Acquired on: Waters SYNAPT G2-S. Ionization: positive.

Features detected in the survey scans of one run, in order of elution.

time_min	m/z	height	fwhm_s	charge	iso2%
6.20	768.077	2.6e2	2	-	-
6.24	136.076	2.9e2	3	-	-
6.28	354.239	2.8e2	2	-	-
6.29	214.965	2.5e2	3	-	-
6.30	140.017	4.3e2	3	-	-
6.30	349.182	2.3e2	1	-	-
6.30	312.231	4.6e2	7	-	-
6.32	128.968	2.8e2	5	-	-
6.32	768.076	2.3e2	1	-	-
6.34	171.163	2.9e2	1	-	-
6.35	150.127	3.6e2	2	-	-
6.35	428.027	4.6e2	3	-	-
6.35	111.107	2.6e2	3	-	-
6.35	194.131	3.1e2	4	-	-
6.39	214.964	2.6e2	1	-	-
6.40	271.209	3.4e2	5	-	-
6.41	327.204	3.4e2	4	-	-
6.41	170.141	2.7e2	2	-	-
6.41	83.013	3.1e2	3	-	-
6.43	371.226	4.5e2	5	-	-
6.46	436.574	4.4e2	2	-	-
6.47	769.078	2.3e2	2	-	-
6.47	256.973	4.2e2	6	-	-
6.48	371.230	3.8e2	1	-	-
6.48	428.029	5.1e2	1	-	-
6.48	768.078	4.0e2	2	-	-
6.49	436.569	4.1e2	2	-	-
6.49	136.077	2.6e2	2	-	-
6.50	371.227	4.1e2	2	-	-
6.50	872.095	2.8e2	5	-	-
6.50	271.210	2.3e2	1	-	-
6.50	140.018	4.4e2	1	-	-
6.50	157.989	2.3e2	3	-	-
6.51	312.230	2.3e2	2	-	-
6.51	388.252	2.2e2	2	-	-
6.51	436.572	4.6e2	1	-	-
6.52	256.975	3.3e2	2	-	-
6.52	111.108	2.7e2	1	-	-
6.52	287.086	2.2e2	3	-	-
6.54	312.232	2.4e2	2	-	-
6.55	194.130	5.4e2	5	1	-
6.56	183.126	2.4e2	10	-	-
6.61	215.137	2.3e2	1	-	-
6.62	388.251	2.7e2	4	-	-
6.62	150.127	3.5e2	2	-	-
6.62	139.138	2.7e2	2	-	-
6.64	371.224	3.7e2	2	-	-
6.65	256.970	3.1e2	2	-	-
6.66	111.108	3.0e2	2	-	-
6.66	436.568	2.2e2	3	-	-
6.67	428.033	3.4e2	2	-	-
6.68	150.127	4.4e2	2	-	-
6.69	149.038	2.4e2	1	-	-
6.70	171.163	2.2e2	1	-	-
6.70	83.013	3.4e2	3	-	-
6.70	436.570	2.7e2	1	-	-
6.70	140.018	3.6e2	1	-	-
6.70	768.076	3.0e2	2	-	-
6.71	214.964	2.8e2	2	-	-
6.71	256.975	3.9e2	2	-	-
6.72	111.107	2.6e2	3	-	-
6.72	128.969	3.8e2	2	-	-
6.73	428.032	3.3e2	1	-	-
6.74	437.228	2.9e2	1	-	-
6.74	214.965	2.3e2	5	-	-
6.74	388.249	2.7e2	2	-	-
6.75	428.028	3.5e2	3	-	-
6.75	371.225	3.4e2	3	-	-
6.78	102.984	2.3e2	5	-	-
6.81	415.248	2.5e2	3	-	-
6.82	140.016	5.4e2	3	-	-
6.82	183.126	2.6e2	3	-	-
6.83	256.973	4.6e2	1	-	-
6.84	768.076	2.3e2	3	-	-
6.84	83.013	3.6e2	1	-	-
6.85	136.076	2.5e2	1	-	-
6.85	140.018	4.5e2	1	-	-
6.86	428.033	3.0e2	3	-	-
6.86	214.966	2.6e2	1	-	-
6.88	140.017	4.4e2	2	-	-
6.88	432.269	3.0e2	1	-	-
6.89	149.038	2.5e2	3	-	-
6.90	428.024	3.0e2	3	-	-
6.90	459.269	2.8e2	3	-	-
6.90	768.074	2.5e2	2	-	-
6.90	111.108	3.4e2	1	-	-
6.92	477.297	2.3e2	2	-	-
6.93	140.018	3.1e2	2	-	-
6.95	150.127	4.6e2	2	-	-
6.95	384.562	2.5e2	1	-	-
6.96	170.142	2.6e2	1	-	-
6.97	128.969	3.0e2	5	-	-
6.98	432.274	3.6e2	1	-	-
6.98	172.957	2.3e2	2	-	-
6.99	459.269	2.4e2	3	-	-
7.00	476.296	3.8e2	6	-	-
7.00	384.562	2.6e2	4	-	-
7.03	768.079	2.4e2	2	-	-
7.03	477.299	2.2e2	1	-	-
7.05	128.970	3.1e2	2	-	-
7.05	214.965	2.2e2	2	-	-
7.07	199.192	2.2e2	2	-	-
7.07	111.107	2.7e2	1	-	-
7.08	428.027	3.0e2	2	-	-
7.08	136.077	2.7e2	4	-	-
7.08	503.289	2.3e2	5	-	-
7.09	149.038	3.0e2	1	-	-
7.09	83.013	4.7e2	1	-	-
7.09	521.320	2.9e2	6	-	-
7.12	124.040	5.3e2	2	-	-
7.12	171.164	2.3e2	3	-	-
7.14	428.026	3.5e2	1	-	-
7.15	140.016	4.8e2	3	-	-
7.15	111.107	4.0e2	2	-	-
7.15	520.310	3.0e2	2	-	-
7.16	140.017	4.7e2	6	-	-
7.16	171.161	2.3e2	1	-	-
7.16	564.333	4.2e2	1	-	-
7.16	476.289	2.8e2	2	-	-
7.16	187.157	2.3e2	3	-	-
7.19	170.110	2.4e2	5	-	-
7.19	102.984	2.4e2	1	-	-
7.21	922.151	2.7e2	4	-	-
7.21	428.030	4.2e2	2	-	-
7.21	252.165	2.6e2	3	-	-
7.27	461.605	3.4e2	4	-	-
7.27	488.575	2.5e2	4	-	-
7.28	83.013	3.7e2	3	-	-
7.29	136.076	2.5e2	8	-	-
7.29	866.139	3.3e2	2	-	-
7.30	240.097	5.5e2	6	-	-
7.31	428.030	5.3e2	10	-	-
7.31	768.076	4.1e2	6	-	-
7.31	384.561	3.9e2	2	-	-
7.31	150.127	3.5e2	1	-	-
7.32	564.343	3.3e2	2	-	-
7.33	132.116	2.6e2	1	-	-
7.33	428.026	4.3e2	4	-	-
7.34	934.149	3.5e2	2	1	-
7.34	170.143	2.6e2	2	-	-
7.34	433.592	5.1e2	4	-	-
7.36	768.085	2.2e2	1	-	-
7.36	934.160	4.5e2	4	1	-
7.36	210.124	2.3e2	1	-	-
7.37	194.129	5.4e2	2	-	-
7.37	520.314	3.4e2	4	-	-
7.38	214.966	2.9e2	3	-	-
7.38	183.126	2.6e2	1	-	-
7.38	866.141	2.4e2	4	-	-
7.38	157.990	2.4e2	2	-	-
7.39	652.383	4.2e2	2	-	-
7.39	240.099	3.1e2	2	-	-
7.39	384.563	3.6e2	4	-	-
7.40	652.377	5.2e2	4	1	-
7.40	170.142	2.8e2	2	-	-
7.41	124.040	5.0e2	2	-	-
7.42	128.969	3.7e2	1	-	-
7.42	653.386	2.6e2	1	-	-
7.42	564.342	3.8e2	3	-	-
7.42	520.316	2.6e2	3	-	-
7.44	564.337	3.8e2	10	-	-
7.48	140.017	5.5e2	8	-	-
7.48	83.013	4.1e2	1	-	-
7.48	768.079	3.0e2	1	-	-
7.48	1006.755	2.5e2	3	-	-
7.49	696.399	4.2e2	3	1	-
7.49	652.384	2.3e2	6	-	-
7.50	428.034	4.0e2	2	-	-
7.50	384.561	3.4e2	2	-	-
7.50	564.332	2.9e2	2	-	-
7.51	150.125	3.1e2	1	-	-
7.51	1008.078	2.8e2	1	-	-
7.52	696.407	2.9e2	1	-	-
7.53	171.162	2.7e2	3	-	-
7.53	1000.752	3.7e2	3	-	-
7.54	740.428	2.7e2	1	-	-
7.55	183.124	3.0e2	2	-	-
7.56	150.127	2.6e2	3	-	-
7.56	384.561	2.5e2	2	-	-
7.56	428.028	4.5e2	1	-	-
7.56	185.179	2.4e2	2	-	-
7.56	171.164	2.6e2	2	-	-
7.56	561.186	2.6e2	2	-	-
7.58	740.428	2.6e2	1	-	-
7.58	784.441	3.2e2	2	-	-
7.59	182.203	4.5e2	5	-	-
7.59	256.974	4.3e2	12	-	-
7.59	240.096	2.3e2	5	-	-
7.60	768.075	3.7e2	4	-	-
7.62	273.174	3.1e2	5	-	-
7.62	428.034	3.2e2	2	-	-
7.62	784.433	2.7e2	2	-	-
7.64	217.116	2.3e2	2	-	-
7.64	111.107	3.4e2	6	-	-
7.65	157.989	2.5e2	2	-	-
7.65	183.126	2.5e2	2	-	-
7.68	111.114	4.6e2	1	-	-
7.69	256.987	5.0e2	2	-	-
7.70	171.173	2.3e2	2	-	-
7.70	949.238	2.8e2	2	-	-
